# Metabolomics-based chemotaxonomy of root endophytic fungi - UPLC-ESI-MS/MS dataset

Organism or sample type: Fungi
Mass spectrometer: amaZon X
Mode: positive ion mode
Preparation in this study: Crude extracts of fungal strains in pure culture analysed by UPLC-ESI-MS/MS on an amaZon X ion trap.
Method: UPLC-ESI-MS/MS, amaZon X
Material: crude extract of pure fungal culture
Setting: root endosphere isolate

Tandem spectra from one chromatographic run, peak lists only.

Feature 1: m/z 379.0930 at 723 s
Low [<10%]:
135.087 211.114 307.172
Mid [10-30%]:
125.139 131.051 143.069 145.103 151.107 157.053 159.037 161.112 171.086 185.089 197.153 199.121 201.103 213.146 225.097 227.103 239.104 251.120 254.187 255.181 267.162 269.207 281.161 283.174 296.223 297.207 310.136 323.290 336.243
High [30-70%]:
293.167 295.133
Top [>70%]:
253.128 309.169

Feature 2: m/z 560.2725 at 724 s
Low [<10%]:
257.211 265.245 267.125 286.206 299.098 303.228 311.180 330.169 348.236 364.233 375.253 382.194 384.141 394.310 399.187 425.212 515.375 525.254 541.232
Mid [10-30%]:
285.180 332.051 381.204 383.215 392.239 393.273 401.132 402.255 410.308 419.197 428.221 516.238 543.292
High [30-70%]:
391.229 409.266
Top [>70%]:
427.260 542.212

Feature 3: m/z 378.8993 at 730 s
Low [<10%]:
131.059 143.091 144.098 149.129 155.114 158.131 169.085 195.075 198.110 213.144 223.111 225.104 227.212 237.096 252.164 279.110 283.182 294.181 307.143
Mid [10-30%]:
129.091 142.103 160.106 172.130 183.115 185.122 199.175 209.072 211.142 251.153 254.140
High [30-70%]:
197.094 253.141 293.128
Top [>70%]:
157.128 159.107 171.087

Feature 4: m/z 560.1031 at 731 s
Mid [10-30%]:
285.153 332.112 349.110 375.306 391.314 393.299 395.078 397.153 399.191 401.259 402.233 409.303 420.183 428.272 454.343 458.085 475.118 486.325 495.134 497.250 499.381 501.155 513.238 514.147 515.187 516.253 517.334 518.184 525.208
High [30-70%]:
427.192 496.183 498.339 541.216 543.278
Top [>70%]:
540.278 542.292

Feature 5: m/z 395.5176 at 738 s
Low [<10%]:
185.081 195.118 197.179 199.092 201.115 211.134 223.141 226.120 227.118 241.109 252.134 253.152 270.184 272.251 279.199 283.193 297.189 299.226 308.207 313.209 321.331 326.241 335.189 336.226 337.241
Mid [10-30%]:
269.153 271.193 294.162 307.173 312.223 325.224 378.305
High [30-70%]:
251.126 293.182
Top [>70%]:
311.187 377.257

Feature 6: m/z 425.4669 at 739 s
Low [<10%]:
175.100 187.061 193.164 213.068 229.156 232.100 233.085 243.147 271.140 283.078 295.177 301.153 309.251 310.149 323.125 325.220 327.081 337.187 351.210 352.113 355.131 361.188 365.254 379.279 380.249 381.251 389.294 391.213 397.184 398.257 406.303 409.191
Mid [10-30%]:
189.039 231.163
High [30-70%]:
408.234
Top [>70%]:
407.231

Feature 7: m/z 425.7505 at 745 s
Low [<10%]:
170.119 171.074 188.964 209.192 213.140 215.162 227.108 231.110 244.234 267.162 269.048 271.162 295.142 297.133 300.995 303.311 311.157 313.157 323.146 325.240 355.179 389.194 397.271 399.332
Mid [10-30%]:
191.074 283.159 321.158 339.128 351.208 391.235 406.173
High [30-70%]:
381.292 408.212 409.214
Top [>70%]:
285.138 407.207

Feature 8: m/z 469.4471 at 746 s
Low [<10%]:
324.288 420.175
Mid [10-30%]:
228.142 238.053 243.106 283.119 300.246 305.710 313.292 314.361 344.157 345.112 353.177 355.188 356.970 372.259 392.279 393.414 394.249 398.375 408.267 410.130 413.155 423.196 424.248 433.283 438.741 440.232 441.216 442.200 459.732
High [30-70%]:
212.222 452.317 453.259
Top [>70%]:
450.269 451.227

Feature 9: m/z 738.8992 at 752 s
Low [<10%]:
229.209 237.112 331.010 412.204 438.300 458.312 475.500 480.374 484.360 501.381 522.617 570.135 571.919 572.259 572.807 574.353 650.272 695.311 703.259 718.314 719.358 721.333 722.478
Mid [10-30%]:
236.115 457.338 475.340 483.309 500.349
High [30-70%]:
474.369 482.320
Top [>70%]:
456.318

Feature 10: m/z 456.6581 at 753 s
Low [<10%]:
186.196 202.151 233.147 254.116 265.229 266.241 271.251 278.150 283.030 283.247 301.228 327.084 331.091 333.171 341.268 349.125 359.021 369.246 375.210 376.092 391.222 400.272 401.002 404.242 420.302 420.487 421.226 437.238 439.217 439.492 440.347
Mid [10-30%]:
201.180 282.236 438.352
High [30-70%]:
300.279
Top [>70%]:
200.177

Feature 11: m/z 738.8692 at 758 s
Low [<10%]:
237.119 395.319 412.394 458.406 476.232 483.418 484.319 501.402 502.267 665.309 667.278 674.006 675.234 686.209 692.288 693.076 702.177 703.508 718.092 718.406 719.198 720.210 720.498 721.203 735.022
Mid [10-30%]:
236.117 475.367 483.307 500.330
High [30-70%]:
457.343 474.355 482.327
Top [>70%]:
456.334

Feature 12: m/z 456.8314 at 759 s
Low [<10%]:
151.053 174.978 187.042 200.156 203.015 205.098 215.231 228.958 230.139 281.096 285.086 300.178 315.161 330.179 331.130 340.210 351.117 355.107 367.143 369.202 375.235 376.079 393.265 394.222 395.247 411.272 412.243 437.178 438.308
Mid [10-30%]:
245.071 247.085 297.091 422.256 440.271
Top [>70%]:
421.203 439.219

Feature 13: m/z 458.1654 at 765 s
Low [<10%]:
191.053 213.224 243.053 245.053 247.038 270.029 291.291 302.115 315.130 321.276 341.062 356.084 359.024 384.357 411.319 413.227 421.272 422.216 434.210 438.052 438.313 439.199 440.379 441.229 448.709
Mid [10-30%]:
212.216 367.365
Top [>70%]:
366.395

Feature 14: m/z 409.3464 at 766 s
Low [<10%]:
147.120 161.118 201.141 211.080 227.132 243.179 268.159 308.179 340.144 393.213
Mid [10-30%]:
171.129 199.095 239.111 255.073 257.167 265.114 281.101 283.169 307.155 311.216 321.213 323.298 325.156 327.184 351.250 363.302 373.229 382.240 392.251
High [30-70%]:
187.100 229.141 267.137 285.170 339.177
Top [>70%]:
381.262 391.261

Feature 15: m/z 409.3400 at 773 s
Mid [10-30%]:
187.078 201.063 229.140 242.247 244.054 258.119 265.061 269.138 307.127 309.178 311.143 333.222 337.132 338.151 349.203 352.153 363.194 365.217 390.185
High [30-70%]:
267.114 281.166 284.078 295.103 321.234 323.171 325.140 339.194 381.266 389.259 392.236
Top [>70%]:
243.095 257.143 283.137 285.180 351.231 391.262

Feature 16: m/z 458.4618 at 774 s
Low [<10%]:
193.133 248.113 328.866 351.259 355.228 403.172 404.107 412.182 414.324 424.362 426.315 429.186 435.940
Mid [10-30%]:
175.122 201.093 212.243 229.079 245.072 315.043 369.159 393.235 394.198 396.261 397.189 412.398 413.019 422.179 423.211 440.220
High [30-70%]:
247.048 366.395 367.420 411.236 421.216 441.214
Top [>70%]:
439.248

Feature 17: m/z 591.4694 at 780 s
Low [<10%]:
219.272 236.035 255.096 270.947 311.075 336.193 359.171 386.015 393.166 397.265 412.239 429.275 433.260 446.678 451.076 453.054 478.206 480.132 481.240 545.300 547.232 547.431 553.431 554.339 561.194 562.258 571.319 572.326 573.361 574.244 574.464 575.254
Mid [10-30%]:
314.025 479.164
High [30-70%]:
411.319
Top [>70%]:
313.051

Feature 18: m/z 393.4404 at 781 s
Low [<10%]:
143.057 172.091 187.107 197.067 201.025 207.148 227.154 239.142 241.109 253.030 266.114 267.318 291.134 295.158 304.984 305.235 310.117 324.171 361.679 365.204
Mid [10-30%]:
199.053 213.107 251.168 265.156 267.078 270.135 279.077 311.220 323.184 376.213 377.219
High [30-70%]:
269.109 309.157 335.248 375.250
Top [>70%]:
268.128

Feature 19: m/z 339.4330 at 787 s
Low [<10%]:
112.900 135.130 153.110 155.031 157.077 163.139 167.136 171.154 177.142 181.015 185.132 191.120 195.141 199.212 205.211 209.231 210.184 213.188 219.239 223.136 227.191 233.198 241.196 251.242 265.156 269.149 279.207 282.982 283.252 297.209 304.247 320.383
Mid [10-30%]:
255.246 303.236 322.283
Top [>70%]:
321.253

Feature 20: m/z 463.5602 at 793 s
Low [<10%]:
151.959 172.834 207.050 246.078 271.068 280.147 288.772 304.273 306.667 319.053 328.886 340.209 352.165 357.145 390.299 391.179 393.391 400.991 409.776 410.025 418.369 419.276 420.245 421.204 422.158 426.348 428.157 429.167 435.196 447.259 449.147 454.146
Mid [10-30%]:
356.167 445.260 446.234
Top [>70%]:
355.195

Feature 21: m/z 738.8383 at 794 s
Low [<10%]:
237.152 271.053 306.962 313.105 324.272 342.991 369.236 391.398 412.297 458.241 458.401 484.274 501.340 577.551 596.232 627.223 639.151 666.479 690.147 693.279 694.557 701.113 703.307 718.583 718.870 719.300 720.474 721.348
Mid [10-30%]:
236.065 457.339 475.324 483.342 500.319
High [30-70%]:
474.323 482.325
Top [>70%]:
456.323

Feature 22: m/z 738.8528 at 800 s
Low [<10%]:
237.122 309.253 339.173 350.269 412.401 439.259 458.369 476.365 484.288 501.305 502.346 674.193 692.360 701.236 702.191 704.225 719.419 720.244 721.175 721.518
Mid [10-30%]:
236.119 457.344 475.382 483.339 500.352
High [30-70%]:
474.358 482.330
Top [>70%]:
456.362

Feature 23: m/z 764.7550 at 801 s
Low [<10%]:
395.353 467.181 475.251 481.419 494.304 499.345 503.409 576.252 587.117 624.160 663.394 675.502 676.439 690.440 691.415 703.421 704.366 722.367 727.486 729.233 744.355 745.386 746.270 746.544 747.404 747.738
Mid [10-30%]:
236.141 480.364 483.343 485.375 498.373 500.335 501.319
High [30-70%]:
484.369 502.358
Top [>70%]:
482.327

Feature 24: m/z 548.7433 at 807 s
Low [<10%]:
210.125 251.028 252.095 265.274 283.206 294.324 301.275 309.168 319.287 338.310 357.310 398.461 399.367 478.053 487.298 503.180 505.012 507.036 513.441 519.211 520.388 523.647 529.259 530.592 531.708 532.277
Mid [10-30%]:
264.268 282.185 293.281 318.229 356.319 398.247 530.351 531.308
High [30-70%]:
300.286
Top [>70%]:
292.216

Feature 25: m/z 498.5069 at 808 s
Low [<10%]:
210.971 253.272 256.222 257.139 265.198 282.266 283.219 301.241 362.054 394.367 438.099 443.250 453.165 455.165 456.195 461.224 462.114 462.405 463.428 479.309 480.355 481.156 481.435 482.257 489.418 491.428 496.481
Mid [10-30%]:
243.222 300.272
Top [>70%]:
242.213

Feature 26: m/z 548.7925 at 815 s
Low [<10%]:
251.260 265.159 333.118 357.129 405.358 419.325 449.167 465.255 483.171 504.387 539.765 540.682
Mid [10-30%]:
282.217 284.296 291.073 318.239 372.216 475.228 486.242 512.935 514.419 518.396 519.196 521.206 532.332 540.288
High [30-70%]:
251.093 292.170 300.288 438.254 505.202 529.287 530.414 531.326
Top [>70%]:
264.268 294.236

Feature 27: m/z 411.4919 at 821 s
Low [<10%]:
133.115 135.086 161.053 173.081 175.098 183.079 187.138 191.029 205.136 211.070 213.089 227.106 230.103 231.138 241.193 243.161 251.061 253.063 267.081 270.148 271.191 283.139 285.146 286.142 309.112 313.142 341.241 355.315 365.334 394.277
Mid [10-30%]:
229.125 287.147 393.273
High [30-70%]:
269.147 354.215
Top [>70%]:
353.208

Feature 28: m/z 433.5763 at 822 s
Low [<10%]:
240.010 277.112 351.302 377.114 394.146 411.753
Mid [10-30%]:
135.053 166.054 181.181 203.116 217.116 231.191 233.178 300.334 341.241 342.022 375.115 397.178 408.303 411.335 413.178 418.210
High [30-70%]:
280.116 305.147 333.991 387.326 389.242 390.088 395.038 411.184 414.241 415.296 416.273
Top [>70%]:
414.965

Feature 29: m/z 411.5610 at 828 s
Low [<10%]:
185.053 201.073 213.074 231.109 247.001 251.094 255.050 267.871 323.315 327.144
Mid [10-30%]:
123.125 151.092 159.185 191.111 211.090 227.128 232.200 241.133 249.111 285.138 286.061 287.127 295.104 297.088 311.196 330.219 357.267 365.278 375.161 392.185 394.218
High [30-70%]:
269.182 354.248 393.216 395.282
Top [>70%]:
353.223

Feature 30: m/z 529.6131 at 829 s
Mid [10-30%]:
225.209 230.928 256.178 270.221 298.132 299.928 301.212 308.053 317.147 321.099 327.866 359.116 399.316 414.961 419.428 426.084 431.178 466.487 477.210 483.399 493.585 496.273 502.116 507.447 511.234 511.475 527.272 527.593
High [30-70%]:
484.337 509.324 509.857 510.340 524.270
Top [>70%]:
251.087 271.286 485.368

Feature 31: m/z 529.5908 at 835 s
Low [<10%]:
233.013 259.159 349.298 371.123 399.028 402.273 408.272 467.058 469.111 473.300 483.174 484.042 487.156 493.086 494.430 510.831 513.536
Mid [10-30%]:
270.304 272.334 301.246 349.025 373.226 377.293 393.209 454.964 485.020 485.235 486.351 493.315 495.275 510.302 511.311
High [30-70%]:
271.207 512.294 513.220
Top [>70%]:
251.065

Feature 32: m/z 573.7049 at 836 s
Low [<10%]:
231.241 265.141 269.130 277.207 355.385 394.065 397.296 419.211 463.154 474.103 501.437 510.302 516.488 526.390 564.928
Mid [10-30%]:
259.176 276.213 280.347 292.083 294.301 376.281 394.450 411.304 453.275 462.306 527.389 529.226 531.297 535.258 539.398 554.393 570.398
High [30-70%]:
555.338 557.397
Top [>70%]:
538.487 556.474

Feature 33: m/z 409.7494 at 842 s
Low [<10%]:
133.133 147.056 161.098 173.124 187.132 189.997 203.087 215.046 217.105 229.105 239.125 243.092 251.096 255.110 257.139 265.085 269.124 281.120 287.125 297.140 307.185 311.138 313.147 325.132 340.174 353.180 392.180
Mid [10-30%]:
189.074 267.113 283.170 284.132 286.131 321.212 339.159 391.244
Top [>70%]:
285.137

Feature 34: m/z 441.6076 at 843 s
Mid [10-30%]:
145.035 159.180 199.136 200.997 216.140 241.153 245.200 269.123 281.122 287.283 309.361 323.029 323.224 325.182 338.118 341.216 351.294 354.116 357.215 369.282 394.181 395.145 410.240
High [30-70%]:
189.149 233.078 315.160 331.244 337.134 339.125 353.121 405.346 421.336 422.323
Top [>70%]:
345.246 423.267 424.301

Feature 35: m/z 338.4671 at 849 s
Low [<10%]:
104.927 117.019 133.121 148.051 168.077 169.934 170.139 190.960 211.054 212.209 245.147 252.048 263.116 269.093 281.119 282.237 283.183 303.053 305.116 308.084 309.085 320.151
Mid [10-30%]:
106.144 135.100 226.111 266.144 268.229
High [30-70%]:
267.151
Top [>70%]:
134.082

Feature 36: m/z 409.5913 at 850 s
Low [<10%]:
233.134 266.187 281.045 297.187 298.217 307.149 312.158 321.130 323.226
Mid [10-30%]:
133.124 173.125 195.081 201.105 223.109 226.007 229.109 241.068 255.078 257.151 265.178 267.104 268.089 269.121 284.163 286.147 296.139 325.194 340.247 363.254 393.211
High [30-70%]:
189.001 283.106 339.194 391.296 392.209
Top [>70%]:
285.103

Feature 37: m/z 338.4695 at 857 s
Low [<10%]:
110.053 119.147 142.052 168.908 170.866 171.062 187.053 195.080 200.897 204.954 210.031 211.020 213.053 221.116 225.287 228.920 240.147 245.115 264.272 283.146 301.054
Mid [10-30%]:
106.024 135.097 170.093 280.139 281.113 282.231 296.239 308.147 309.367 319.257 321.303
High [30-70%]:
266.138 267.080 303.307
Top [>70%]:
134.084

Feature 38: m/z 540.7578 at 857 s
Low [<10%]:
242.087 253.101 264.210 265.321 268.960 270.293 282.244 283.334 286.037 301.223 311.190 313.179 339.116 342.319 414.237 421.178 430.209 461.397 471.272 502.210 505.246 512.866 522.344 522.688 523.368 524.349
Mid [10-30%]:
285.247 300.237
Top [>70%]:
284.273

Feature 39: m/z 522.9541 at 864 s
Low [<10%]:
242.208 255.959 296.290 301.211 324.272 329.116 382.147 391.178 420.179 490.680 499.678 506.148
Mid [10-30%]:
268.255 271.282 299.354
Top [>70%]:
270.286 298.313

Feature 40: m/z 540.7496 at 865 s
Low [<10%]:
177.042 211.116 223.178 252.188 256.239 270.316 282.097 282.306 283.177 301.103 312.299 327.122 328.227 329.078 361.256 371.366 385.264 427.181 461.679 465.092 468.429 494.220 495.122 507.149 508.461 510.309 521.342 521.679 524.305 524.550
Mid [10-30%]:
285.246 300.281 311.247 522.440 523.230
Top [>70%]:
284.261
